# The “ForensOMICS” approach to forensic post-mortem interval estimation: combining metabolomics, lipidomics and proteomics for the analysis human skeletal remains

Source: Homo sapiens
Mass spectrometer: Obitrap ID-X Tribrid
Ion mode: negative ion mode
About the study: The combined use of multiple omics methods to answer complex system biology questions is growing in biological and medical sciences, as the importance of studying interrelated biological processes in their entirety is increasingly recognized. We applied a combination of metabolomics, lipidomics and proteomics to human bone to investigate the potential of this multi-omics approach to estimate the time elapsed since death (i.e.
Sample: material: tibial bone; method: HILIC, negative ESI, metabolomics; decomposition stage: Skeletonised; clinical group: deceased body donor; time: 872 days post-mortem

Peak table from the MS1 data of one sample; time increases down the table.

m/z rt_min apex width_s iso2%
442.352 3.26 1.1e5 5 -
465.356 3.26 5.9e4 14 -
830.581 3.26 4.5e4 7 -
523.362 3.27 9.8e4 7 -
507.349 3.27 8.6e4 5 -
909.586 3.27 4.4e4 16 -
677.431 3.28 1.1e5 5 26
445.258 3.28 1.1e5 23 -
559.344 3.28 8.7e4 22 -
745.520 3.28 8.1e4 17 -
513.333 3.28 6.3e4 5 -
567.461 3.28 5.0e4 10 -
481.351 3.28 4.9e4 7 -
521.325 3.28 4.9e4 7 -
477.357 3.28 4.8e4 6 -
815.564 3.29 1.1e5 12 -
416.282 3.29 1.0e5 27 -
772.374 3.30 6.1e4 16 -
929.613 3.30 5.5e4 7 -
723.502 3.31 9.1e4 9 -
913.618 3.31 7.3e4 12 -
841.473 3.31 5.4e4 5 -
827.495 3.32 2.3e5 5 23
813.602 3.32 6.3e4 15 -
765.478 3.32 5.2e4 13 -
825.480 3.32 5.1e4 9 -
843.487 3.32 4.4e4 5 -
801.480 3.33 2.1e5 7 21
871.611 3.33 9.6e4 9 -
726.516 3.33 6.4e4 7 -
964.676 3.33 5.2e4 34 -
797.501 3.33 5.1e4 24 -
930.614 3.33 4.4e4 18 -
805.580 3.34 2.6e5 35 -
752.532 3.34 7.1e4 5 -
724.503 3.34 5.4e4 18 -
596.391 3.34 5.0e4 5 -
955.629 3.34 4.8e4 5 -
746.503 3.35 1.6e5 10 -
1054.706 3.35 8.2e4 22 -
693.465 3.35 7.9e4 8 -
674.447 3.35 4.9e4 13 -
593.476 3.36 1.4e5 12 -
885.587 3.36 7.5e4 14 -
1043.679 3.36 7.1e4 16 -
871.569 3.36 6.2e4 11 -
929.606 3.36 5.5e4 9 -
1006.687 3.36 5.3e4 32 -
861.606 3.37 2.7e5 16 -
763.643 3.37 2.2e5 5 -
508.348 3.37 2.1e5 7 -
720.488 3.37 2.0e5 6 26
1037.708 3.37 1.9e5 20 -
691.452 3.37 1.8e5 8 -
384.933 3.37 1.4e5 14 -
963.672 3.37 1.3e5 12 -
447.346 3.37 1.2e5 6 -
1040.727 3.37 1.1e5 20 -
893.632 3.37 9.8e4 47 -
897.625 3.37 9.1e4 7 -
740.602 3.37 9.1e4 5 -
468.313 3.37 8.5e4 3 -
1025.670 3.37 7.8e4 13 -
619.387 3.37 7.6e4 7 -
451.314 3.37 7.6e4 6 -
911.604 3.37 7.5e4 8 -
870.597 3.37 7.2e4 6 -
887.584 3.37 6.5e4 7 -
914.620 3.37 6.2e4 9 -
549.195 3.37 6.0e4 7 -
898.588 3.37 5.9e4 26 -
880.619 3.37 5.8e4 33 -
689.437 3.37 5.7e4 8 -
849.491 3.37 5.7e4 13 -
695.469 3.37 5.4e4 11 -
431.191 3.37 5.4e4 6 -
685.170 3.37 4.5e4 5 -
397.087 3.37 4.5e4 5 -
441.278 3.37 4.4e4 5 -
888.606 3.37 4.2e4 15 -
697.523 3.38 2.3e5 7 -
755.490 3.38 2.2e5 10 -
481.328 3.38 2.0e5 7 37
719.482 3.38 1.9e5 8 -
699.461 3.38 1.8e5 7 -
881.595 3.38 1.4e5 20 -
707.507 3.38 1.4e5 25 -
891.616 3.38 1.2e5 27 -
1009.675 3.38 1.2e5 12 -
1053.702 3.38 1.1e5 27 -
452.921 3.38 1.1e5 13 -
772.483 3.38 1.0e5 17 -
381.193 3.38 1.0e5 6 -
715.453 3.38 9.7e4 7 -
1012.692 3.38 9.6e4 10 -
752.495 3.38 9.2e4 7 -
747.506 3.38 7.2e4 9 -
697.445 3.38 6.7e4 9 -
988.677 3.38 6.3e4 10 -
730.573 3.38 6.0e4 8 -
469.127 3.38 5.6e4 4 -
925.767 3.38 5.5e4 3 -
861.567 3.38 5.3e4 5 -
922.629 3.38 5.0e4 9 -
903.580 3.38 4.7e4 16 -
1007.657 3.38 4.5e4 21 -
1003.667 3.38 4.5e4 12 -
753.476 3.38 4.3e4 10 -
833.574 3.39 1.9e5 10 -
726.480 3.39 1.8e5 10 -
544.311 3.39 1.7e5 7 -
777.549 3.39 1.5e5 18 -
806.584 3.39 1.5e5 38 -
676.462 3.39 1.2e5 8 -
735.502 3.39 1.2e5 8 -
592.295 3.39 1.2e5 5 -
855.579 3.39 1.1e5 15 -
1027.682 3.39 1.0e5 13 -
657.453 3.39 9.2e4 9 -
439.282 3.39 8.7e4 6 -
895.610 3.39 8.5e4 10 -
749.517 3.39 8.3e4 12 -
769.506 3.39 8.2e4 7 -
985.669 3.39 7.5e4 9 -
886.589 3.39 6.7e4 21 -
561.300 3.39 6.1e4 12 -
928.599 3.39 6.0e4 12 -
923.643 3.39 5.6e4 16 -
966.693 3.39 5.6e4 12 -
939.635 3.39 5.3e4 27 -
854.563 3.39 5.2e4 48 -
961.658 3.39 5.1e4 31 -
559.301 3.39 5.1e4 9 -
749.481 3.39 5.1e4 21 -
872.572 3.39 4.8e4 14 -
919.608 3.39 4.8e4 13 -
650.366 3.39 4.7e4 16 -
908.612 3.39 4.6e4 18 -
406.269 3.39 4.5e4 2 -
422.111 3.39 4.3e4 11 -
740.457 3.39 4.2e4 10 -
439.352 3.40 9.7e4 9 -
937.620 3.40 5.3e4 19 -
751.496 3.41 8.1e4 7 -
519.352 3.41 8.1e4 7 -
717.469 3.42 2.4e5 11 -
781.506 3.42 2.2e5 14 -
718.472 3.42 2.1e5 9 -
517.388 3.42 1.5e5 7 -
1010.678 3.42 8.5e4 12 -
999.655 3.42 5.8e4 5 -
606.322 3.42 5.5e4 11 -
842.603 3.42 5.4e4 14 -
771.482 3.42 4.6e4 17 -
1069.691 3.42 4.6e4 6 -
395.264 3.43 9.1e4 7 -
411.268 3.43 6.3e4 10 -
499.354 3.43 6.2e4 4 -
728.530 3.43 6.1e4 6 -
390.889 3.43 5.9e4 18 -
853.561 3.43 5.4e4 20 -
1031.705 3.43 5.2e4 22 -
415.232 3.43 5.1e4 4 -
807.524 3.43 4.6e4 11 -
461.362 3.43 4.5e4 6 -
917.590 3.43 4.2e4 6 -
744.488 3.44 2.3e5 12 -
509.383 3.44 1.4e5 7 -
362.281 3.44 1.2e5 4 -
593.365 3.44 1.2e5 10 -
531.344 3.44 9.3e4 7 -
716.456 3.44 7.3e4 10 -
912.605 3.44 7.0e4 16 -
938.622 3.44 6.1e4 17 -
750.479 3.44 5.6e4 12 -
433.294 3.44 5.2e4 16 -
1034.678 3.44 4.7e4 36 -
659.466 3.44 4.7e4 13 -
910.589 3.44 4.3e4 12 -
564.388 3.45 2.0e5 6 -
372.310 3.45 1.7e5 6 -
782.509 3.45 1.1e5 14 -
921.626 3.45 7.0e4 12 -
983.655 3.45 6.5e4 12 -
881.634 3.45 6.4e4 12 -
752.530 3.46 1.2e5 6 -
799.464 3.46 6.9e4 7 -
681.492 3.48 1.6e5 9 -
613.430 3.48 1.0e5 10 -
541.336 3.48 9.2e4 6 -
479.355 3.48 5.8e4 3 -
739.497 3.48 5.6e4 16 -
831.596 3.49 2.6e5 41 -
765.549 3.49 2.4e5 21 -
803.565 3.49 1.3e5 19 -
825.480 3.49 1.3e5 7 -
1036.695 3.49 1.1e5 23 -
778.552 3.49 6.5e4 14 -
750.518 3.49 6.1e4 14 -
779.492 3.50 6.9e4 17 -
